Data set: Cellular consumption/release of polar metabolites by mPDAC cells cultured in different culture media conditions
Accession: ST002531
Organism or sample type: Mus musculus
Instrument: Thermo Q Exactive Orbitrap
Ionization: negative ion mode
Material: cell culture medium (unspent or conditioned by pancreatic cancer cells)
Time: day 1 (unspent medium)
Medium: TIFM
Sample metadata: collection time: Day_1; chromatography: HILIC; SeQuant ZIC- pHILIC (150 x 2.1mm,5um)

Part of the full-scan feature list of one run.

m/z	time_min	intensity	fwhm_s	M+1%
662.406	13.22	2.5e4	86	-
158.945	13.24	3.5e4	23	-
159.481	13.24	3.4e4	8	-
114.021	13.24	2.0e4	41	-
159.068	13.26	2.5e4	30	-
154.967	13.28	8.0e4	15	-
143.073	13.28	2.4e4	24	-
157.125	13.28	2.1e4	20	-
288.952	13.30	2.7e4	48	-
358.884	13.30	2.3e4	23	-
172.980	13.30	2.0e4	24	-
224.918	13.32	3.1e4	67	-
450.952	13.32	2.8e4	30	-
480.155	13.32	2.7e4	11	-
753.679	13.32	2.4e4	7	-
553.729	13.32	2.2e4	7	-
334.969	13.32	2.2e4	8	-
174.949	13.34	6.7e4	56	-
172.952	13.34	4.5e4	29	-
277.966	13.34	3.4e4	23	-
185.966	13.34	2.6e4	27	-
133.925	13.34	2.1e4	40	-
115.005	13.36	4.6e4	16	-
104.004	13.36	3.3e4	14	-
91.023	13.36	2.5e4	18	-
87.046	13.36	2.4e4	26	-
172.972	13.39	5.5e4	38	-
200.988	13.39	3.3e4	37	-
191.036	13.39	3.3e4	15	-
262.955	13.39	2.6e4	40	-
120.013	13.39	2.2e4	22	-
564.242	13.41	2.8e4	28	-
423.937	13.41	2.2e4	33	-
94.994	13.43	8.9e4	10	-
190.998	13.43	2.9e4	13	-
337.901	13.43	2.1e4	59	-
104.004	13.45	3.0e4	8	-
134.019	13.45	2.7e4	21	-
468.110	13.45	2.2e4	13	-
423.968	13.47	3.3e4	5	-
191.050	13.47	2.1e4	16	-
96.010	13.49	9.3e4	134	-
87.009	13.49	8.4e4	29	-
94.972	13.49	3.2e4	24	-
89.044	13.51	3.0e4	16	-
334.994	13.51	2.3e4	8	-
88.512	13.53	2.1e4	8	-
94.994	13.55	1.0e5	13	-
562.862	13.55	3.2e4	22	-
102.188	13.55	2.4e4	10	-
252.926	13.57	6.1e4	38	-
272.924	13.57	2.3e4	71	-
178.028	13.57	2.1e4	8	-
408.903	13.57	2.1e4	30	-
140.979	13.57	2.0e4	42	-
398.876	13.57	1.9e4	88	-
140.073	13.59	2.0e4	94	-
102.188	13.61	2.2e4	17	-
222.917	13.61	2.1e4	39	-
159.536	13.61	1.9e4	16	-
88.512	13.63	2.1e4	12	-
172.952	13.65	4.2e4	13	-
104.004	13.65	3.3e4	17	-
314.889	13.65	2.3e4	46	-
335.905	13.65	2.3e4	44	-
523.379	13.65	2.1e4	32	-
103.005	13.65	2.0e4	12	-
241.059	13.67	5.4e4	15	-
115.004	13.67	4.4e4	13	-
485.883	13.67	2.7e4	27	-
477.086	13.67	2.4e4	33	-
330.904	13.67	2.4e4	34	-
311.171	13.67	2.2e4	44	-
137.942	13.69	3.3e4	41	-
865.181	13.69	2.1e4	19	-
414.849	13.69	2.0e4	30	-
135.946	13.71	8.5e4	39	-
172.967	13.71	4.2e4	42	-
348.915	13.71	2.4e4	29	-
392.866	13.71	1.9e4	32	-
484.884	13.73	6.6e4	39	-
637.907	13.73	3.1e4	10	-
211.933	13.73	2.6e4	50	-
118.052	13.73	2.0e4	48	-
325.187	13.73	2.0e4	51	-
386.037	13.73	2.0e4	12	-
94.973	13.75	4.9e4	17	-
94.991	13.75	3.7e4	12	-
178.055	13.75	2.1e4	18	-
414.879	13.77	3.4e4	29	-
412.095	13.77	2.4e4	46	-
287.914	13.79	2.6e4	35	-
163.989	13.79	2.1e4	197	-
474.846	13.79	2.0e4	33	-
136.045	13.81	8.9e4	30	-
297.975	13.81	2.5e4	24	-
209.069	13.81	2.2e4	36	-
191.034	13.83	2.3e4	11	-
105.039	13.83	1.9e4	82	-
240.873	13.85	1.3e5	41	-
94.994	13.85	1.1e5	13	-
159.480	13.85	3.7e4	29	-
104.004	13.85	2.9e4	6	-
316.850	13.87	4.6e4	27	-
115.005	13.87	4.4e4	12	-
253.886	13.87	2.2e4	62	-
318.851	13.89	5.8e4	34	-
236.872	13.89	4.9e4	34	-
315.851	13.89	4.1e4	40	-
257.927	13.89	2.1e4	15	-
466.873	13.89	2.1e4	36	-
191.018	13.91	6.5e4	8	-
312.852	13.91	4.2e4	21	-
317.851	13.91	3.8e4	28	-
423.940	13.91	3.6e4	13	-
239.873	13.93	5.8e4	34	-
131.995	13.93	3.4e4	21	-
104.004	13.93	3.3e4	7	-
314.850	13.93	3.1e4	50	-
238.872	13.95	8.4e4	45	-
334.974	13.95	2.4e4	8	-
371.871	13.95	2.4e4	101	-
215.966	13.95	2.0e4	22	-
234.874	13.97	7.0e4	42	-
127.012	13.97	2.6e4	36	-
320.853	13.97	2.3e4	27	-
123.990	13.97	2.0e4	52	-
237.873	13.99	9.8e4	29	-
155.948	13.99	6.3e4	51	-
172.972	13.99	6.1e4	11	-
242.875	13.99	5.0e4	38	-
865.169	13.99	2.2e4	6	-
229.082	14.03	2.7e4	22	-
408.668	14.05	2.1e4	65	-
172.993	14.05	2.0e4	27	-
151.120	14.07	1.2e5	21	-
115.005	14.07	4.0e4	18	-
314.933	14.07	3.0e4	42	-
154.063	14.07	2.2e4	14	-
291.058	14.07	2.0e4	17	-
313.934	14.09	1.4e5	82	-
94.993	14.09	1.2e5	7	-
237.952	14.09	4.2e4	31	-
397.044	14.09	3.4e4	22	-
335.002	14.09	2.4e4	7	-
136.938	14.11	3.4e4	47	-
185.092	14.11	3.2e4	22	-
112.987	14.11	2.1e4	12	-
172.952	14.13	7.4e4	25	-
236.955	14.13	5.8e4	45	-
662.395	14.13	2.0e4	11	-
159.475	14.15	3.7e4	16	-
325.086	14.15	3.6e4	17	-
156.068	14.15	2.0e4	76	-
112.041	14.19	2.0e4	113	-
865.165	14.21	2.2e4	11	-
94.984	14.23	9.5e4	16	-
172.967	14.23	4.9e4	12	-
865.185	14.25	2.0e4	12	-
252.926	14.27	2.7e4	14	-
215.966	14.27	2.2e4	50	-
350.361	14.27	2.0e4	54	-
423.951	14.29	3.5e4	6	-
210.903	14.29	2.3e4	16	-
115.922	14.29	2.1e4	77	-
94.994	14.31	1.2e5	6	-
209.011	14.31	2.7e4	13	-
562.862	14.31	2.6e4	17	-
412.095	14.31	2.2e4	22	-
253.886	14.31	2.0e4	25	-
467.145	14.31	2.0e4	63	-
159.537	14.31	1.9e4	44	-
172.972	14.33	7.4e4	28	-
94.972	14.33	5.5e4	11	-
94.989	14.33	4.6e4	7	-
172.936	14.33	2.4e4	44	-
392.866	14.33	2.1e4	23	-
94.994	14.37	1.1e5	6	-
222.917	14.37	2.0e4	23	-
135.946	14.40	6.3e4	20	-
484.883	14.42	8.1e4	17	-
372.974	14.42	2.3e4	28	-
136.045	14.44	5.4e4	7	-
331.003	14.44	2.3e4	19	-
294.400	14.44	1.9e4	66	-
115.005	14.46	4.6e4	18	-
94.978	14.48	1.1e5	31	-
104.005	14.48	4.6e4	33	-
523.382	14.48	2.1e4	43	-
227.131	14.48	1.9e4	76	-
172.953	14.51	5.7e4	18	-
172.967	14.55	5.0e4	20	-
391.911	14.55	2.7e4	28	-
136.045	14.57	5.1e4	31	-
77.015	14.57	4.8e4	8	-
74.025	14.57	2.2e4	18	-
116.026	14.57	2.1e4	53	-
172.952	14.59	7.4e4	47	-
381.241	14.59	3.7e4	16	-
234.931	14.59	2.9e4	31	-
